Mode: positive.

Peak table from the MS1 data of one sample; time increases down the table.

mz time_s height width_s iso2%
223.065 226 2.5e1 4 -
385.831 226 2.3e1 5 -
130.966 227 5.9e1 26 -
281.049 227 3.2e1 14 -
133.929 227 2.4e1 8 -
174.954 228 2.2e1 3 -
469.150 229 5.1e1 4 -
108.961 229 2.9e1 23 -
304.001 229 5.2e1 4 -
401.978 229 2.4e1 3 -
142.992 230 3.5e1 6 -
233.083 230 7.5e1 3 -
135.969 230 2.8e1 11 -
177.077 231 6.4e1 4 -
382.095 231 5.5e1 4 -
223.060 231 2.7e1 4 -
385.829 231 2.5e1 4 -
452.024 232 5.3e1 4 -
381.103 232 4.1e1 3 -
186.076 232 3.7e1 4 -
431.107 232 6.3e1 3 -
415.113 232 5.9e1 3 -
269.053 232 4.8e1 3 -
380.837 232 3.0e1 7 -
185.070 232 3.0e1 3 -
458.041 233 3.8e1 3 -
164.067 233 2.5e1 3 -
461.055 233 3.7e1 2 -
297.078 234 3.6e1 18 -
383.838 234 3.1e1 4 -
489.045 234 2.8e1 3 -
207.061 235 6.7e1 6 -
116.961 235 3.4e1 3 -
177.053 235 5.6e1 40 -
149.931 236 7.0e1 51 -
449.101 236 5.2e1 3 -
119.960 236 2.9e1 4 -
159.965 236 2.4e1 4 -
114.959 236 6.8e1 30 -
112.956 236 2.8e1 20 -
140.992 237 9.2e1 8 -
384.832 237 3.3e1 10 -
524.157 238 5.6e1 3 -
156.986 238 2.4e1 4 -
142.988 239 4.7e1 9 -
297.073 240 3.3e1 5 -
147.933 240 6.4e1 11 -
281.048 240 2.7e1 6 -
185.982 241 2.5e1 9 -
149.022 242 4.2e1 77 -
135.970 242 2.6e1 8 -
178.989 243 4.9e1 114 -
359.142 243 4.1e1 2 -
100.957 243 3.5e1 26 -
133.929 243 2.2e1 7 -
510.175 243 5.6e1 2 -
482.152 243 2.4e1 4 -
386.834 244 2.9e1 17 -
118.960 244 2.4e1 6 -
383.140 245 6.9e1 5 -
385.834 245 2.7e1 9 -
156.989 246 4.9e1 5 -
229.047 246 6.2e1 2 -
200.088 246 6.0e1 2 -
207.064 246 3.5e1 2 -
144.027 246 3.1e1 3 -
386.844 246 2.5e1 4 -
380.836 247 3.5e1 7 -
267.894 247 2.6e1 9 -
383.836 247 2.9e1 6 -
193.046 248 3.7e1 3 -
384.844 248 2.7e1 5 -
139.987 248 8.4e1 20 -
105.036 249 9.0e1 3 -
382.839 249 4.1e1 9 -
476.299 249 3.2e1 3 -
185.987 249 2.7e1 5 -
140.992 250 1.0e2 55 -
379.836 250 2.2e1 2 -
236.281 251 8.3e1 3 -
297.080 252 4.2e1 14 -
652.088 252 3.2e1 3 -
385.825 252 2.3e1 5 -
1247.232 252 9.4e1 2 -
287.050 252 8.3e1 3 -
651.076 252 7.4e1 3 -
633.118 252 6.5e1 3 -
687.055 252 6.1e1 5 -
1054.172 252 5.2e1 2 -
505.022 252 4.3e1 2 -
503.036 252 3.9e1 4 -
644.082 252 3.7e1 3 -
162.095 252 3.5e1 4 -
145.048 252 3.5e1 3 -
380.835 252 3.4e1 6 -
346.549 252 3.1e1 3 -
723.043 252 3.1e1 3 -
377.050 252 2.7e1 4 -
460.018 253 8.9e1 3 -
379.046 253 6.0e1 3 -
